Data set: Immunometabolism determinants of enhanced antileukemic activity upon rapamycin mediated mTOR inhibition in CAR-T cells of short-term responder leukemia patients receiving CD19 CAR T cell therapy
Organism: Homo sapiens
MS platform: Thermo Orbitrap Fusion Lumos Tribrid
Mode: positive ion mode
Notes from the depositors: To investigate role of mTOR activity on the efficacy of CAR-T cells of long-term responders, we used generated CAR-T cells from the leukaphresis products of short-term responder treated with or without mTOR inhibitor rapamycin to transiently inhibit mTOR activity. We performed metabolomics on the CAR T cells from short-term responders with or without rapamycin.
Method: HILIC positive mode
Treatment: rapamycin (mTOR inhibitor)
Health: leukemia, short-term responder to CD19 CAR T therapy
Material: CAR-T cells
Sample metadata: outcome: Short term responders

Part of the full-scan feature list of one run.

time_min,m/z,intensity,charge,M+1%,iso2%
8.38,95.0604,3.4e5,1,8,-
8.38,117.1135,2.5e5,-,-,-
8.38,438.2978,2.0e5,1,27,-
8.39,236.1759,1.6e5,-,-,-
8.41,267.9680,2.9e5,-,-,-
8.42,180.0387,1.9e5,-,-,-
8.44,130.1590,4.6e5,-,-,-
8.44,152.0473,1.7e5,-,-,-
8.45,158.1539,1.3e6,1,9,-
8.45,124.0869,4.5e5,-,-,-
8.46,196.1445,2.5e5,-,-,-
8.47,651.5348,2.4e5,1,36,-
8.48,625.5191,8.1e5,1,50,-
8.48,655.5653,4.6e5,1,50,26
8.48,653.5499,4.2e5,1,49,-
8.48,482.3239,3.4e5,1,24,-
8.48,481.3997,3.4e5,-,-,-
8.48,92.0369,3.0e5,-,-,-
8.48,286.0729,2.9e5,-,-,-
8.48,836.5424,2.8e5,1,44,-
8.48,341.3050,2.4e5,1,27,-
8.48,838.5569,2.3e5,1,51,-
8.48,840.5728,1.7e5,1,55,29
8.49,887.5633,6.4e5,1,46,-
8.49,170.1288,4.4e5,1,9,-
8.50,105.1102,2.4e5,-,-,-
8.50,197.1284,1.6e5,-,-,-
8.51,73.0760,3.9e5,-,-,-
8.51,95.0603,3.6e5,1,11,-
8.51,812.5425,1.5e5,1,46,-
8.51,422.1956,1.4e5,-,-,-
8.52,125.1073,7.0e5,-,-,-
8.52,134.1174,4.1e5,-,-,-
8.52,778.5588,2.8e5,1,48,20
8.52,889.5755,1.8e5,1,56,-
8.53,327.1413,1.0e6,1,12,-
8.53,599.5037,3.2e5,1,54,-
8.53,101.0709,2.5e5,-,-,-
8.53,814.5584,2.3e5,1,50,-
8.53,267.2068,2.2e5,-,-,-
8.53,816.5725,1.9e5,1,57,-
8.53,253.1911,1.2e5,-,-,-
8.54,605.5503,1.3e6,1,42,9
8.54,130.1590,5.5e5,-,-,-
8.54,134.1175,5.1e5,-,-,-
8.54,247.1667,4.1e5,-,-,-
8.54,788.5430,2.8e5,1,41,-
8.54,601.5189,1.8e5,1,44,-
8.54,818.5885,1.6e5,1,51,-
8.54,225.1599,1.3e5,-,-,-
8.54,880.5894,1.3e5,1,62,-
8.54,74.0983,1.3e5,-,-,-
8.55,603.5350,7.9e5,1,45,-
8.55,81.0447,6.7e5,-,-,-
8.55,265.1773,3.6e5,-,-,-
8.55,101.1073,3.3e5,-,-,-
8.55,87.0917,1.9e5,-,-,-
8.55,204.0197,1.5e5,-,-,-
8.55,138.0428,1.2e5,-,-,-
8.56,129.1022,9.3e5,1,7,-
8.56,291.0703,6.6e5,1,14,-
8.56,106.0862,3.6e5,-,-,-
8.56,101.0709,2.1e5,-,-,-
8.56,392.2463,1.9e5,-,-,-
8.56,762.5277,1.6e5,1,51,-
8.56,307.0443,1.6e5,-,-,-
8.56,153.0904,1.2e5,-,-,-
8.57,124.0869,8.3e5,-,-,-
8.57,156.9840,3.7e5,-,-,-
8.57,577.5190,3.2e5,1,45,19
8.57,337.1431,2.4e5,-,-,-
8.57,118.0863,2.2e5,-,-,-
8.57,138.0913,1.8e5,-,-,-
8.57,158.9810,1.2e5,-,-,-
8.58,85.0760,8.2e5,-,-,-
8.59,95.0603,2.9e5,-,-,-
8.60,105.1103,4.4e5,-,-,-
8.61,115.0866,1.5e5,-,-,-
8.65,75.0997,2.8e5,-,-,-
8.65,552.0602,2.2e5,-,-,-
8.65,339.0486,1.6e5,-,-,-
8.65,74.0985,1.2e5,-,-,-
8.66,283.0501,2.4e5,-,-,-
8.67,709.0726,5.6e5,1,10,-
8.67,340.0473,3.6e5,-,-,-
8.67,121.9661,2.7e5,-,-,-
8.67,554.0570,1.6e5,-,-,-
8.67,707.0755,1.5e5,-,-,-
8.67,551.0617,1.4e5,-,-,-
8.68,713.0666,1.3e6,1,11,85
8.68,711.0697,1.1e6,1,12,-
8.68,717.0606,6.1e5,1,8,38
8.68,179.0406,6.1e5,-,-,-
8.68,338.0504,4.3e5,-,-,-
8.68,285.0472,4.1e5,-,-,-
8.68,287.0443,2.5e5,-,-,-
8.68,553.0588,2.1e5,-,-,-
8.68,181.0376,2.0e5,-,-,-
8.68,555.0555,1.5e5,1,44,-
8.68,444.0567,1.3e5,-,-,-
8.68,342.0444,1.3e5,-,-,-
8.69,177.0436,5.9e5,-,-,-
8.69,336.0534,1.9e5,-,-,-
8.69,446.0537,1.7e5,-,-,-
8.70,120.9821,2.0e5,-,-,-
8.71,123.9644,1.6e5,-,-,-
8.72,105.9535,1.6e5,-,-,-
8.73,95.0603,3.2e5,-,-,-
8.73,103.9554,2.9e5,-,-,-
8.73,104.1025,2.1e5,-,-,-
8.73,97.0760,1.7e5,-,-,-
8.74,86.0964,6.6e5,1,7,-
8.77,124.0869,7.5e5,-,-,-
8.77,156.9840,5.1e5,-,-,-
8.77,106.0861,4.6e5,-,-,-
8.77,97.0760,2.2e5,-,-,-
8.78,121.9661,3.4e5,-,-,-
8.78,156.1132,2.5e5,-,-,-
8.79,154.0863,1.2e5,-,-,-
8.79,123.0804,1.2e5,-,-,-
8.80,129.1022,4.5e5,-,-,-
8.80,130.1590,4.1e5,-,-,-
8.80,182.0482,2.6e5,-,-,-
8.80,251.0698,1.8e5,-,-,-
8.80,158.9810,1.7e5,-,-,-
8.80,159.1573,1.2e5,-,-,-
8.80,168.9606,1.2e5,-,-,-
8.82,95.0604,3.4e5,-,-,-
8.82,288.2535,1.8e5,-,-,-
8.82,105.0658,1.7e5,-,-,-
8.82,229.0038,1.5e5,-,-,-
8.83,252.0197,7.0e5,1,10,-
8.83,170.1288,4.3e5,1,11,-
8.83,149.1073,2.4e5,-,-,-
8.83,120.0808,2.0e5,-,-,-
8.83,85.0760,1.3e5,-,-,-
8.83,256.9093,1.2e5,-,-,-
8.84,125.1073,7.9e5,-,-,-
8.84,106.0862,6.9e5,-,-,-
8.84,130.1590,4.2e5,-,-,-
8.84,118.0862,3.3e5,-,-,-
8.84,337.1428,3.1e5,1,19,-
8.84,152.0706,2.8e5,-,-,-
8.84,88.0757,2.2e5,-,-,-
8.84,111.0553,1.7e5,-,-,-
8.85,144.9784,1.5e5,-,-,-
8.86,117.1135,5.2e5,-,-,-
8.86,168.1131,3.6e5,1,9,-
8.86,89.0345,1.7e5,-,-,-
8.87,392.2463,1.9e5,1,26,-
8.89,81.0447,6.2e5,1,6,-
8.89,92.0369,2.5e5,-,-,-
8.90,117.1135,7.8e5,-,-,-
8.90,155.0872,1.5e5,-,-,-
8.91,153.0902,4.4e5,-,-,-
8.91,216.0278,1.5e5,-,-,-
8.95,100.1120,3.9e5,1,7,-
8.95,130.1590,3.3e5,-,-,-
8.97,235.2381,1.0e6,1,13,-
8.97,106.0862,4.2e5,-,-,-
8.97,134.1176,1.8e5,-,-,-
8.98,100.1121,4.5e5,1,6,-
8.98,89.0346,3.6e5,-,-,-
9.02,89.0345,3.4e5,-,-,-
9.03,104.1070,4.1e5,-,-,-
9.03,112.0506,1.3e5,-,-,-
9.04,124.0869,4.6e5,-,-,-
9.04,130.1590,3.9e5,-,-,-
9.04,92.0369,2.5e5,-,-,-
9.05,119.1260,8.9e5,-,-,-
9.05,118.0863,8.5e5,-,-,-
9.06,125.1073,4.6e5,-,-,-
9.06,89.0345,3.8e5,-,-,-
9.07,246.1701,8.4e5,1,13,-
9.10,124.0869,4.5e5,-,-,-
9.12,130.1590,3.5e5,-,-,-
9.14,89.0346,4.9e5,-,-,-
9.17,125.0710,2.5e5,-,-,-
9.18,267.9680,1.7e5,-,-,-
9.18,120.1019,1.4e5,-,-,-
9.19,124.0869,5.1e5,-,-,-
9.19,125.1073,4.5e5,-,-,-
9.19,269.9662,1.4e5,-,-,-
9.20,81.0447,6.0e5,-,-,-
9.22,234.1966,2.3e5,-,-,-
9.23,130.1590,3.4e5,-,-,-
9.24,104.1070,2.4e5,-,-,-
9.26,182.1087,1.2e5,-,-,-
9.27,152.0473,2.0e5,-,-,-
9.28,115.0866,2.3e5,-,-,-
9.28,103.9554,1.7e5,-,-,-
9.30,164.0069,2.3e5,-,-,-
9.31,102.1277,1.1e6,-,-,-
9.31,299.0103,1.8e5,-,-,-
9.31,187.1442,1.4e5,-,-,-
9.31,146.1176,1.2e5,-,-,-
9.33,722.5089,1.3e5,-,-,-
9.35,115.0866,3.9e5,1,7,-
9.36,106.0863,9.3e5,-,-,-
9.36,81.0447,6.0e5,-,-,-
9.36,162.0087,5.6e5,-,-,-
9.36,220.1809,3.2e5,-,-,-
9.36,92.0369,2.4e5,-,-,-
9.36,301.0085,1.7e5,-,-,-
9.36,232.1545,1.7e5,-,-,-
9.36,180.0387,1.5e5,-,-,-
9.37,83.0604,1.5e6,-,-,-
9.37,117.1135,3.4e5,-,-,-
9.37,122.0964,2.4e5,-,-,-
9.38,206.1400,2.5e5,1,15,-
9.38,233.0544,2.1e5,-,-,-
9.39,100.0869,2.1e5,-,-,-
9.40,117.1136,3.0e5,-,-,-
9.40,207.1240,2.3e5,-,-,-
9.42,276.1013,2.1e5,1,16,-
9.43,130.1590,3.5e5,-,-,-
9.43,100.1121,3.2e5,1,8,-
9.43,266.1807,2.1e5,-,-,-
9.44,251.0697,3.1e5,1,10,-
9.46,104.1070,1.4e5,-,-,-
9.47,158.1176,1.2e6,1,8,-
9.47,124.0869,3.4e5,-,-,-
9.47,216.1707,1.4e5,-,-,-
9.49,95.0604,2.8e5,-,-,-
9.49,218.0233,1.3e5,-,-,-
9.50,139.9879,3.0e5,-,-,-
9.50,117.1135,2.6e5,1,10,-
9.51,81.0447,5.7e5,-,-,-
9.51,297.9912,1.2e5,-,-,-
9.52,200.9966,7.2e5,1,14,-
9.52,216.0278,2.8e5,-,-,-
9.52,92.0369,2.1e5,-,-,-
9.52,175.0013,2.0e5,-,-,-
9.52,280.9538,1.4e5,-,-,-
9.53,184.0030,1.3e5,-,-,-
9.54,158.0125,4.8e5,-,-,-
9.55,165.0509,4.1e5,-,-,-
9.55,157.9746,2.7e5,-,-,-
9.56,200.0046,1.3e5,-,-,-
9.57,122.0964,2.6e5,-,-,-
9.57,97.9913,1.3e5,-,-,-
9.58,166.0864,7.5e5,-,-,-
9.59,119.0685,1.4e6,-,-,-
9.59,227.0276,1.5e5,-,-,-
9.61,197.1284,2.4e5,-,-,-
9.61,399.1178,1.2e5,-,-,-
9.62,83.0604,1.4e6,-,-,-
9.62,537.2008,1.4e6,1,28,6
9.62,211.0535,9.2e5,-,-,-
9.62,168.0863,7.4e5,-,-,-
9.62,336.0490,5.1e5,-,-,-
9.62,205.0455,3.9e5,-,-,-
9.62,521.2232,3.4e5,1,35,-
9.62,333.1720,2.7e5,-,-,-
9.62,120.0764,2.6e5,-,-,-
9.62,353.0861,2.2e5,-,-,-
9.62,408.1797,1.6e5,1,43,-
9.63,150.0631,1.3e6,1,13,14
9.63,108.0525,1.2e6,1,9,6
9.63,92.0576,8.5e5,-,-,-
9.63,389.0916,6.9e5,1,18,40
9.63,145.0842,6.3e5,-,-,-
9.63,283.0305,4.2e5,-,-,-
9.63,191.0897,2.3e5,-,-,-
9.63,91.0542,1.9e5,-,-,-
9.63,394.1026,1.9e5,-,-,-
9.63,413.0692,1.8e5,-,-,-
9.63,103.0542,1.7e5,-,-,-
9.63,106.0733,1.7e5,-,-,-
9.63,308.1388,1.2e5,-,-,-
9.64,106.0863,1.3e6,-,-,-
9.64,411.0736,4.6e5,-,-,-
9.64,395.1954,3.8e5,1,20,-
9.64,103.0498,3.4e5,-,-,-
9.64,559.1821,2.3e5,-,-,-
9.64,555.1735,2.1e5,1,46,-
9.64,422.1952,2.0e5,-,-,-
9.64,204.0197,1.5e5,-,-,-
9.65,168.0864,6.3e5,-,-,-
9.65,92.0369,2.3e5,-,-,-
9.65,431.1399,2.2e5,-,-,-
9.65,94.0732,1.6e5,-,-,-
9.65,637.1259,1.2e5,-,-,-
9.66,393.1008,3.4e5,-,-,-
9.66,122.0681,2.1e5,-,-,-
9.66,120.0719,2.1e5,-,-,-
9.66,454.1601,1.8e5,-,-,-
9.66,310.9789,1.8e5,-,-,-
9.66,133.0558,1.4e5,-,-,-
9.66,105.0659,1.4e5,-,-,-
9.66,358.0310,1.2e5,-,-,-
9.67,89.0346,5.8e5,-,-,-
9.67,372.1220,3.4e5,-,-,-
9.67,249.0802,1.7e5,-,-,-
9.68,265.0578,6.5e5,-,-,-
9.68,250.0856,1.8e5,-,-,-
9.68,87.0553,1.3e5,-,-,-
9.69,721.5057,2.6e5,-,-,-
9.69,247.0939,2.6e5,-,-,-
9.69,144.1020,2.1e5,-,-,-
9.69,285.0260,2.0e5,-,-,-
9.69,430.1615,1.6e5,-,-,-
9.69,473.2642,1.2e5,-,-,-
9.70,81.0447,5.4e5,-,-,-
9.70,144.1132,1.6e5,-,-,-
9.70,178.0862,1.2e5,-,-,-
9.71,83.0604,1.4e6,-,-,-
9.71,119.0895,5.2e5,-,-,-
9.71,471.0438,1.2e5,-,-,-
9.72,303.0137,1.3e5,-,-,-
9.73,211.1441,1.9e5,-,-,-
9.74,287.0398,2.1e5,-,-,-
9.74,97.9913,1.3e5,-,-,-
9.76,359.1245,2.7e5,-,-,-
9.76,119.0832,1.8e5,-,-,-
9.76,124.0869,5.3e5,-,-,-
9.76,98.0713,2.4e5,-,-,-
9.77,102.1277,1.1e6,-,-,-
9.77,118.0922,2.7e5,-,-,-
9.78,101.0709,4.9e5,-,-,-
9.78,100.0869,3.2e5,-,-,-
9.78,184.0030,1.3e5,-,-,-
9.79,200.0230,6.2e5,1,8,-
9.79,88.0757,2.9e5,-,-,-
9.79,147.0764,2.2e5,-,-,-
9.79,202.9942,1.3e5,-,-,-
9.80,122.0812,5.3e5,-,-,-
9.80,291.0624,4.9e5,-,-,-
9.80,162.9070,2.0e5,-,-,-
9.81,228.0198,4.4e5,-,-,-
9.81,101.0710,4.1e5,-,-,-
9.81,313.0443,3.3e5,-,-,-
9.81,210.9931,2.9e5,-,-,-
9.81,136.0618,2.1e5,-,-,-
9.81,180.9785,1.7e5,-,-,-
9.81,217.1049,1.5e5,-,-,-
9.81,280.9538,1.2e5,-,-,-
9.82,125.1073,6.5e5,1,8,-
9.82,130.1590,4.6e5,1,13,-
9.82,86.9086,3.6e5,-,-,-
9.82,241.0854,2.2e5,-,-,-
9.82,141.9834,1.3e5,-,-,-
9.82,154.0050,1.2e5,-,-,-
9.83,269.0803,1.0e6,1,9,5
9.83,124.0869,5.9e5,1,11,-
9.83,131.1179,1.2e5,-,-,-
9.83,126.1365,1.2e5,-,-,-
9.84,83.0604,1.5e6,-,-,-
9.84,84.9112,1.3e6,-,-,-
9.84,86.9086,5.4e5,-,-,-
9.84,81.0447,5.3e5,-,-,-
9.84,139.1230,2.3e5,-,-,-
9.84,329.0180,2.3e5,-,-,-
9.85,181.0334,6.0e5,-,-,-
9.85,307.0362,2.3e5,-,-,-
9.85,227.0276,1.2e5,-,-,-
9.86,94.9295,6.0e5,-,-,-
9.86,160.9014,2.9e5,-,-,-
9.86,344.9916,2.3e5,-,-,-
9.87,122.0713,6.3e5,-,-,-
9.87,144.0478,2.7e5,-,-,-
9.88,243.0014,1.1e6,1,11,14
9.88,340.9783,2.2e5,-,-,-
9.88,296.9276,1.3e5,-,-,-
9.88,321.1313,1.2e5,-,-,-
9.89,232.8110,3.6e5,-,-,-
9.89,237.8917,2.9e5,-,-,-
9.89,192.9065,1.7e5,-,-,-
9.90,290.8839,7.0e5,-,-,-
9.90,372.8293,5.9e5,-,-,-
9.90,310.8475,3.9e5,-,-,-
9.90,438.9551,2.7e5,-,-,-
9.90,314.8981,2.4e5,-,-,-
9.90,335.8686,2.1e5,-,-,-
9.90,124.9226,1.8e5,-,-,-
9.90,137.9405,1.7e5,-,-,-
9.90,440.9536,1.6e5,-,-,-
9.90,506.8012,1.5e5,-,-,-
9.90,96.9253,1.5e5,-,-,-
9.90,365.9204,1.4e5,-,-,-
9.90,428.7650,1.3e5,-,-,-
9.91,532.8447,1.3e6,-,-,-
9.91,140.9363,8.7e5,-,-,-
9.91,392.9064,8.7e5,-,-,-
9.91,630.8221,8.6e5,-,-,-
9.91,822.7784,8.5e5,1,26,55
9.91,308.8499,6.6e5,-,-,-
9.91,612.8091,5.6e5,-,-,-
9.91,222.8999,5.4e5,-,-,-
9.91,156.0785,4.9e5,-,-,-
9.91,403.9678,4.7e5,-,-,-
9.91,418.8541,4.0e5,-,-,-
9.91,614.8083,3.3e5,-,-,-
9.91,516.8304,3.1e5,-,-,-
9.91,83.2229,3.1e5,-,-,-
9.91,334.8688,2.7e5,-,-,-
9.91,374.8269,2.5e5,-,-,-
9.91,83.2244,2.4e5,-,-,-
9.91,406.8269,1.9e5,-,-,-
9.91,164.9350,1.8e5,-,-,-
